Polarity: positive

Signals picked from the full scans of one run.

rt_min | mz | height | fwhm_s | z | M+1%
13.44 | 108.962 | 1.5e1 | 8 | - | -
13.44 | 184.987 | 9.2e1 | 16 | - | -
13.44 | 604.195 | 1.6e1 | 4 | - | -
13.44 | 108.021 | 1.5e1 | 6 | - | -
13.45 | 258.893 | 1.7e1 | 6 | - | -
13.45 | 574.517 | 8.3e0 | 3 | - | -
13.46 | 101.076 | 2.3e1 | 4 | - | -
13.46 | 153.962 | 1.7e1 | 5 | - | -
13.47 | 138.970 | 2.7e1 | 4 | - | -
13.48 | 145.953 | 3.0e1 | 4 | - | -
13.48 | 142.992 | 2.6e1 | 3 | - | -
13.48 | 137.959 | 2.5e1 | 5 | - | -
13.48 | 239.893 | 7.1e0 | 3 | - | -
13.49 | 143.964 | 7.3e1 | 5 | - | -
13.49 | 112.975 | 8.9e0 | 6 | - | -
13.49 | 223.987 | 8.2e1 | 4 | - | -
13.49 | 165.988 | 4.9e1 | 9 | - | -
13.49 | 147.951 | 8.3e0 | 5 | - | -
13.51 | 109.519 | 6.1e0 | 6 | - | -
13.51 | 101.955 | 4.3e0 | 4 | - | -
13.53 | 113.522 | 8.1e0 | 5 | - | -
13.53 | 188.974 | 7.6e0 | 6 | - | -
13.54 | 140.951 | 2.9e1 | 3 | - | -
13.55 | 108.020 | 1.1e1 | 3 | - | -
13.55 | 109.021 | 8.1e0 | 4 | - | -
13.55 | 491.162 | 8.1e0 | 4 | - | -
13.56 | 137.967 | 3.7e1 | 3 | - | -
13.57 | 143.962 | 7.6e1 | 9 | - | -
13.57 | 100.011 | 2.4e1 | 12 | - | -
13.57 | 102.510 | 1.0e1 | 4 | - | -
13.57 | 473.308 | 9.1e0 | 3 | - | -
13.57 | 567.556 | 6.1e0 | 4 | - | -
13.58 | 112.516 | 3.7e1 | 15 | - | -
13.58 | 195.994 | 2.6e1 | 5 | - | -
13.58 | 178.992 | 2.4e1 | 5 | - | -
13.58 | 124.962 | 1.5e1 | 3 | - | -
13.58 | 110.968 | 1.1e1 | 4 | - | -
13.58 | 174.960 | 1.0e1 | 12 | - | -
13.58 | 101.963 | 7.1e0 | 4 | - | -
13.59 | 110.521 | 8.1e0 | 6 | - | -
13.60 | 113.966 | 4.5e1 | 12 | - | -
13.60 | 620.665 | 7.1e0 | 3 | - | -
13.61 | 531.248 | 2.9e1 | 6 | - | -
13.61 | 101.009 | 1.3e1 | 13 | - | -
13.61 | 438.400 | 1.3e1 | 4 | - | -
13.62 | 115.968 | 3.1e1 | 3 | - | -
13.63 | 186.982 | 5.1e1 | 6 | - | -
13.63 | 125.969 | 2.9e1 | 8 | - | -
13.63 | 151.994 | 1.0e1 | 3 | - | -
13.63 | 187.993 | 8.5e0 | 4 | - | -
13.64 | 140.951 | 2.0e1 | 3 | - | -
13.65 | 245.877 | 1.5e1 | 6 | - | -
13.66 | 114.013 | 1.4e1 | 6 | - | -
13.67 | 124.957 | 1.4e1 | 3 | - | -
13.68 | 144.986 | 1.8e1 | 3 | - | -
13.68 | 153.964 | 1.6e1 | 6 | - | -
13.69 | 140.995 | 6.9e1 | 17 | - | -
13.69 | 138.978 | 3.2e1 | 9 | - | -
13.70 | 487.346 | 1.1e1 | 3 | - | -
13.70 | 664.614 | 6.1e0 | 3 | - | -
13.71 | 101.069 | 2.1e1 | 4 | - | -
13.71 | 616.553 | 7.1e0 | 3 | - | -
13.71 | 108.959 | 1.7e1 | 11 | - | -
13.71 | 149.932 | 1.1e1 | 2 | - | -
13.72 | 155.965 | 1.3e1 | 4 | - | -
13.73 | 151.976 | 1.0e1 | 5 | - | -
13.74 | 114.016 | 1.4e1 | 8 | - | -
13.74 | 126.968 | 1.4e1 | 5 | - | -
13.74 | 149.027 | 6.1e0 | 4 | - | -
13.75 | 115.964 | 4.2e1 | 6 | - | -
13.75 | 112.517 | 3.5e1 | 5 | - | -
13.75 | 128.952 | 1.9e1 | 11 | - | -
13.76 | 112.519 | 4.3e1 | 9 | - | -
13.76 | 243.882 | 3.2e1 | 3 | - | -
13.76 | 125.967 | 2.5e1 | 7 | - | -
13.76 | 464.427 | 1.4e1 | 4 | - | -
13.76 | 154.972 | 6.2e1 | 8 | - | -
13.76 | 138.968 | 2.0e1 | 5 | - | -
13.77 | 143.965 | 7.7e1 | 6 | - | -
13.77 | 111.521 | 5.4e1 | 4 | - | -
13.77 | 556.430 | 1.4e1 | 3 | - | -
13.78 | 110.018 | 4.3e1 | 16 | - | -
13.78 | 167.983 | 7.1e0 | 4 | - | -
13.79 | 137.964 | 3.5e1 | 11 | - | -
13.79 | 282.905 | 9.1e0 | 4 | - | -
13.80 | 126.971 | 1.7e1 | 6 | - | -
13.80 | 454.445 | 1.1e1 | 4 | - | -
13.80 | 536.508 | 1.1e1 | 5 | - | -
13.80 | 108.021 | 1.0e1 | 9 | - | -
13.81 | 520.494 | 9.7e0 | 3 | - | -
13.82 | 138.975 | 2.2e1 | 5 | - | -
13.82 | 155.970 | 1.1e1 | 3 | - | -
13.82 | 183.963 | 2.4e1 | 5 | - | -
13.82 | 510.481 | 7.1e0 | 4 | - | -
13.83 | 223.991 | 9.1e1 | 32 | - | -
13.83 | 111.518 | 6.3e1 | 14 | - | -
13.84 | 115.965 | 4.1e1 | 15 | - | -
13.84 | 137.967 | 3.8e1 | 11 | - | -
13.84 | 125.974 | 2.3e1 | 3 | - | -
13.85 | 165.988 | 4.2e1 | 3 | - | -
13.85 | 473.347 | 1.5e1 | 5 | - | -
13.85 | 112.964 | 9.8e0 | 3 | - | -
13.86 | 142.959 | 9.1e0 | 3 | - | -
13.87 | 112.519 | 3.9e1 | 8 | - | -
13.87 | 465.412 | 1.2e1 | 3 | - | -
13.87 | 286.910 | 1.7e1 | 4 | - | -
13.87 | 492.465 | 1.3e1 | 7 | - | -
13.87 | 146.983 | 1.1e1 | 4 | - | -
13.87 | 648.603 | 7.4e0 | 5 | - | -
13.87 | 556.543 | 6.1e0 | 4 | - | -
13.88 | 100.011 | 2.4e1 | 17 | - | -
13.88 | 101.503 | 1.4e1 | 8 | - | -
13.88 | 114.970 | 7.1e0 | 6 | - | -
13.88 | 109.965 | 6.1e0 | 6 | - | -
13.89 | 562.530 | 1.4e1 | 6 | - | -
13.89 | 468.443 | 1.2e1 | 4 | - | -
13.89 | 659.580 | 5.1e0 | 5 | - | -
13.90 | 101.069 | 2.8e1 | 11 | - | -
13.90 | 478.418 | 1.6e1 | 5 | - | -
13.92 | 143.961 | 7.9e1 | 7 | - | -
13.93 | 284.910 | 2.4e1 | 7 | - | -
13.93 | 100.507 | 8.3e1 | 76 | - | -
13.93 | 608.607 | 1.7e1 | 3 | - | -
13.93 | 124.956 | 1.3e1 | 7 | - | -
13.93 | 614.464 | 1.3e1 | 3 | - | -
13.94 | 142.989 | 2.7e1 | 5 | - | -
13.94 | 138.973 | 2.5e1 | 5 | - | -
13.94 | 110.970 | 9.1e0 | 6 | - | -
13.95 | 223.993 | 8.4e1 | 6 | - | -
13.95 | 620.629 | 1.8e1 | 4 | - | -
13.95 | 532.485 | 9.1e0 | 5 | - | -
13.96 | 165.988 | 4.1e1 | 11 | - | -
13.96 | 452.437 | 1.6e1 | 6 | - | -
13.96 | 133.930 | 8.1e0 | 7 | - | -
13.97 | 588.541 | 1.7e1 | 2 | - | -
13.98 | 184.987 | 9.3e1 | 5 | - | -
13.98 | 113.961 | 2.9e1 | 3 | - | -
13.98 | 108.960 | 1.2e1 | 3 | - | -
13.99 | 144.983 | 2.5e1 | 11 | - | -
13.99 | 482.401 | 1.8e1 | 6 | - | -
14.00 | 108.017 | 9.9e0 | 4 | - | -
14.01 | 574.521 | 1.4e1 | 4 | - | -
14.01 | 561.526 | 9.1e0 | 4 | - | -
14.02 | 646.605 | 9.4e0 | 4 | - | -
14.02 | 133.930 | 8.1e0 | 7 | - | -
14.03 | 110.017 | 4.6e1 | 31 | - | -
14.03 | 145.955 | 3.0e1 | 5 | - | -
14.03 | 245.881 | 1.9e1 | 4 | - | -
14.03 | 207.012 | 6.1e0 | 4 | - | -
14.04 | 112.515 | 3.9e1 | 5 | - | -
14.04 | 564.541 | 2.1e1 | 4 | - | -
14.04 | 149.988 | 1.2e1 | 5 | - | -
14.04 | 527.521 | 9.5e0 | 4 | - | -
14.04 | 176.962 | 9.1e0 | 3 | - | -
14.04 | 149.939 | 7.1e0 | 3 | - | -
14.04 | 284.911 | 2.0e1 | 6 | - | -
14.04 | 126.968 | 1.5e1 | 6 | - | -
14.04 | 609.650 | 6.5e0 | 5 | - | -
14.05 | 100.007 | 1.9e1 | 10 | - | -
14.05 | 117.960 | 1.4e1 | 3 | - | -
14.05 | 560.497 | 1.3e1 | 5 | - | -
14.05 | 102.507 | 7.1e0 | 3 | - | -
14.06 | 113.963 | 3.2e1 | 7 | - | -
14.06 | 142.988 | 2.7e1 | 3 | - | -
14.06 | 540.177 | 1.2e1 | 3 | - | -
14.06 | 100.953 | 1.0e1 | 6 | - | -
14.07 | 184.990 | 9.4e1 | 9 | - | -
14.07 | 186.979 | 5.3e1 | 9 | - | -
14.07 | 113.015 | 3.9e1 | 4 | - | -
14.07 | 566.551 | 2.5e1 | 5 | - | -
14.07 | 108.966 | 1.3e1 | 4 | - | -
14.07 | 421.345 | 7.1e0 | 5 | - | -
14.08 | 223.989 | 8.0e1 | 5 | - | -
14.09 | 140.956 | 3.0e1 | 8 | - | -
14.09 | 537.189 | 2.7e1 | 4 | - | -
14.09 | 452.414 | 2.6e1 | 3 | - | -
14.09 | 101.071 | 1.9e1 | 4 | - | -
14.09 | 313.901 | 1.7e1 | 4 | - | -
14.09 | 518.487 | 1.4e1 | 4 | - | -
14.10 | 163.992 | 8.3e0 | 5 | - | -
14.10 | 698.613 | 5.7e0 | 4 | - | -
14.11 | 143.964 | 9.2e1 | 8 | - | -
14.11 | 575.394 | 1.4e1 | 6 | - | -
14.12 | 581.553 | 6.1e0 | 4 | - | -
14.13 | 279.231 | 7.3e1 | 6 | - | -
14.13 | 108.017 | 1.0e1 | 4 | - | -
14.13 | 151.983 | 6.1e0 | 5 | - | -
14.15 | 111.521 | 7.3e1 | 18 | - | -
14.15 | 144.983 | 2.0e1 | 5 | - | -
14.15 | 195.994 | 1.9e1 | 5 | - | -
14.15 | 638.646 | 1.2e1 | 4 | - | -
14.16 | 179.998 | 7.1e0 | 6 | - | -
14.17 | 101.509 | 1.1e1 | 6 | - | -
14.18 | 140.992 | 5.6e1 | 3 | - | -
14.18 | 335.153 | 3.4e1 | 5 | - | -
14.18 | 101.066 | 2.8e1 | 2 | - | -
14.18 | 506.463 | 2.2e1 | 11 | - | -
14.18 | 568.562 | 2.1e1 | 3 | - | -
14.18 | 504.470 | 1.6e1 | 5 | - | -
14.19 | 537.176 | 3.7e1 | 6 | - | -
